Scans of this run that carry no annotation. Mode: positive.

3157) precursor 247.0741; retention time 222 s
183.073 117
159.094 78
154.027 156
144.059 78
144.046 117
136.058 156
128.051 117
127.019 117
126.038 862
124.084 156
116.013 156
99.026 195
98.060 999
95.077 78
95.068 78
94.060 78
86.992 78
86.057 156
85.015 117
85.008 117
76.044 117
58.993 117

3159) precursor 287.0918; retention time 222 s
223.072 500
195.069 500
152.014 500
110.029 500
86.099 500
71.037 999

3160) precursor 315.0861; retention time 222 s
269.095 333
251.064 333
233.063 666
227.111 666
223.076 999
223.062 666
205.055 333
137.061 333
80.951 333

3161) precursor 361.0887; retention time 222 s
301.061 666
297.095 666
297.068 666
269.084 999
255.061 333
253.089 333
253.074 333
253.056 666
251.077 666
251.068 999
251.046 333
241.087 333
237.053 333
233.056 666
227.073 333
226.067 333
223.091 666
223.076 666
209.057 333
112.898 333
88.017 333
81.066 333

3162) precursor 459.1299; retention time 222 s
137.043 999
136.059 55
113.039 55

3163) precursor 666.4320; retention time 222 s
184.076 999

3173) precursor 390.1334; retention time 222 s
285.055 250
209.059 749
191.054 250
177.035 250
167.043 250
147.040 250
137.056 999
119.049 250
107.050 749
91.048 250
88.059 250

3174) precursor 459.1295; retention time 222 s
138.048 401
137.045 999

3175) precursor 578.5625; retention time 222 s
499.028 999
391.063 999
338.052 999
284.050 999

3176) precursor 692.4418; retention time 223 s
458.611 250
184.072 999

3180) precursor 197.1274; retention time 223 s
134.103 999
130.091 200
119.066 200
84.083 799
82.060 200
80.948 200
80.052 200
79.052 200
74.021 200
70.067 200
70.060 400
67.054 200
56.053 200

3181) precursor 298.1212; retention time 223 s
166.075 999
149.047 142
149.033 71
136.064 214

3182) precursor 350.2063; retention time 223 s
120.086 999

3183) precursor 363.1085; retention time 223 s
303.061 500
257.071 500
235.073 999
235.062 500
177.043 500
71.036 500

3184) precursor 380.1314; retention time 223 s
307.098 666
299.096 333
271.088 666
253.078 333
235.077 999
216.082 333

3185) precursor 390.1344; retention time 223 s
285.046 333
209.065 999
191.043 333
177.058 333
177.043 666
137.068 333
137.056 666
107.046 333
91.052 333

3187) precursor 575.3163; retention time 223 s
500.300 999
272.165 999
262.110 999
245.088 999

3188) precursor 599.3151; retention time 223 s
427.290 999
339.285 500
265.241 500
261.054 500
98.980 999

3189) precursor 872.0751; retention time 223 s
606.056 127
605.091 127
605.060 191
579.549 127
578.558 318
577.585 255
577.555 127
554.038 191
553.079 255
552.088 127
552.062 532
551.543 127
551.055 999
551.029 127
550.069 191
550.043 191
525.535 64
524.550 64
523.553 64
499.044 64
499.025 64
444.043 64

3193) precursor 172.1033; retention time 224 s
112.013 999
72.076 999

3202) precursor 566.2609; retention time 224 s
449.178 76
393.217 228
393.181 76
376.212 76
376.199 228
338.163 228
338.142 152
321.142 152
321.119 152
276.130 999
248.140 76
246.140 228
246.125 76
229.115 228
228.138 303
228.116 76
174.053 76
165.107 303
146.065 152
120.082 804

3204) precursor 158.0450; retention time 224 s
84.079 999

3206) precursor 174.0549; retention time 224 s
157.075 500
130.062 500
86.096 500
77.033 500
72.080 999

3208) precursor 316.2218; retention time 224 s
208.091 250
180.060 250
134.069 500
86.099 999
86.091 500

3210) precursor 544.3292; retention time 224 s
314.172 999
314.147 250
296.175 749
296.153 500
286.169 250
268.160 250
231.170 250
72.079 250

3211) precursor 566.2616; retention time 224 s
449.184 72
393.220 218
393.195 108
376.196 179
376.174 179
375.218 72
338.150 144
321.129 144
303.115 72
276.130 999
259.096 72
246.143 144
229.115 144
228.140 180
183.122 72
174.055 36
165.104 144
146.058 72
120.083 743
118.087 36
104.051 72
84.041 36

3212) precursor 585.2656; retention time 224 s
585.267 999
568.235 500
568.208 500
299.123 500
276.130 500
120.079 500

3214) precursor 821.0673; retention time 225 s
740.625 500
714.045 500
554.048 500
501.042 749
499.044 999
497.081 250
497.056 749
495.049 250
450.042 250
448.038 500
448.017 250
446.047 749
446.036 250
444.085 250
444.061 500
444.043 250
391.035 250
340.031 250
338.031 250
124.037 250
73.030 250
71.037 250

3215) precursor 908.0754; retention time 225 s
873.114 999
873.047 999
872.080 999
871.089 999
790.423 999
623.368 999
622.708 999
605.064 999
588.037 999
586.719 999
569.029 999

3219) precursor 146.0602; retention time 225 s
72.082 999

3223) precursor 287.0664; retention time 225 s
224.079 333
213.093 333
199.016 666
199.004 333
194.034 333
184.034 333
181.005 999
166.038 333
153.009 333
140.020 666
140.008 333
126.000 666
71.037 666

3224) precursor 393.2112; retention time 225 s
287.040 333
259.096 333
228.133 333
179.042 666
177.037 333
165.102 333
165.095 666
120.077 999
107.085 333
88.062 666

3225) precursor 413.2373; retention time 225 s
296.149 500
215.090 500
86.096 500
72.079 999

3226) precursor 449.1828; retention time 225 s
342.035 143
340.037 143
287.050 143
287.026 143
184.071 143
181.031 143
179.034 285
177.049 143
165.098 285
120.085 999
104.051 143
101.069 143
84.051 143

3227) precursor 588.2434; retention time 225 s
588.242 999
489.189 103
489.161 103
340.705 103

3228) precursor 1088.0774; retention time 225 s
765.423 999

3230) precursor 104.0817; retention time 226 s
104.083 250
62.062 500
61.011 250
60.083 999
60.075 250
58.065 749
45.057 500
45.037 999
44.052 999
43.030 500

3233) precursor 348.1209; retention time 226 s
225.100 116
202.088 999
188.073 116
160.096 232
160.072 689
136.063 232
136.053 116
132.075 116
116.075 116
116.065 116
84.041 116

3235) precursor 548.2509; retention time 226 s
442.050 500
389.032 500
336.045 500
303.110 999
276.130 500
120.077 999
101.072 500

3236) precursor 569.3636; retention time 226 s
438.265 999
410.268 500
392.059 500
391.041 500
340.047 500
325.189 999
297.197 999
247.138 500
121.088 500

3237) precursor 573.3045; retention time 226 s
367.546 999

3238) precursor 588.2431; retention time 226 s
489.183 500
489.170 999
489.152 999
471.139 500

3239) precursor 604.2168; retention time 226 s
604.214 999
588.245 172
505.194 172
505.140 172
497.043 172
446.039 172
444.058 172
339.055 172
338.055 516
338.037 172
337.053 172
336.071 172
336.053 344
287.038 172
285.044 172
283.054 344
245.127 172
177.041 516

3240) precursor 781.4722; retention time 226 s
737.489 500
737.466 500
711.070 500
703.503 500
703.480 500
184.074 999

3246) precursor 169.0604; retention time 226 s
97.076 999

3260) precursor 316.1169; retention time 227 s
273.065 500
273.051 500
270.110 999
247.056 500
247.043 500
245.077 999
228.108 500
227.069 500
215.100 500
187.072 500
167.072 500
159.087 500
134.056 500
100.022 999
96.041 999
86.098 999
72.077 500
68.047 500

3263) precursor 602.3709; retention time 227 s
566.337 999
382.274 999
342.295 999
317.153 999
283.040 999
221.114 999
114.893 999

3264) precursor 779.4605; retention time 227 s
735.498 399
735.460 200
701.528 399
701.487 799
701.450 799
692.447 399
692.424 200
642.397 200
184.071 999

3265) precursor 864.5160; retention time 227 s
732.380 749
633.329 250
628.480 250
184.071 999

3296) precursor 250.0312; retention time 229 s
147.006 666
119.015 333
117.972 333
116.021 666
107.046 333
105.054 333
102.042 333
102.033 333
101.038 333
97.031 333
84.046 333
81.061 333
76.022 333
74.011 666
74.002 666
73.087 333
72.082 999
72.003 333
69.070 333
62.014 333
56.050 999
43.040 333

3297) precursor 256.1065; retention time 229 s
167.061 171
154.053 114
145.078 114
138.086 557
137.091 114
137.077 284
136.072 999
125.052 114
124.056 57
124.047 57
123.049 284
121.051 171
120.043 57
119.051 284
107.054 57
95.050 57
93.061 57
92.060 114
91.058 171
74.058 57
56.048 57
45.031 57

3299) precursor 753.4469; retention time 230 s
753.445 999
709.482 94
709.459 236
675.516 47
675.490 235
675.454 188
666.416 94
666.376 47
492.401 47
184.090 47
184.082 236

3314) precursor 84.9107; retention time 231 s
84.910 999
84.652 38

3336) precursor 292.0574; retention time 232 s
202.034 999

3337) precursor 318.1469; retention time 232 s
258.104 500
215.135 500
198.115 500
198.091 999
181.069 999
169.065 500
167.069 500
155.047 999
130.058 500
123.080 999
116.025 500
97.005 999
86.095 500
86.002 999

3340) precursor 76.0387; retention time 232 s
59.000 500
58.997 999
57.987 999
43.046 500
42.035 500

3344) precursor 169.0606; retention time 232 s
125.073 666
123.055 333
111.056 666
97.078 999
68.048 333
56.048 999

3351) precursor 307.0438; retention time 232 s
225.110 999
175.005 999
174.992 999
165.046 999
100.022 999
40.961 999

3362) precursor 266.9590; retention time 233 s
121.099 333
120.073 333
114.891 333
106.036 333
86.030 666
85.037 999
85.026 999
40.961 333

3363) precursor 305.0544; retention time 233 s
141.063 999
85.030 999

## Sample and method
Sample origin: Homo sapiens
Mass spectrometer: ABI Sciex 6600 TripleTOF
Sample: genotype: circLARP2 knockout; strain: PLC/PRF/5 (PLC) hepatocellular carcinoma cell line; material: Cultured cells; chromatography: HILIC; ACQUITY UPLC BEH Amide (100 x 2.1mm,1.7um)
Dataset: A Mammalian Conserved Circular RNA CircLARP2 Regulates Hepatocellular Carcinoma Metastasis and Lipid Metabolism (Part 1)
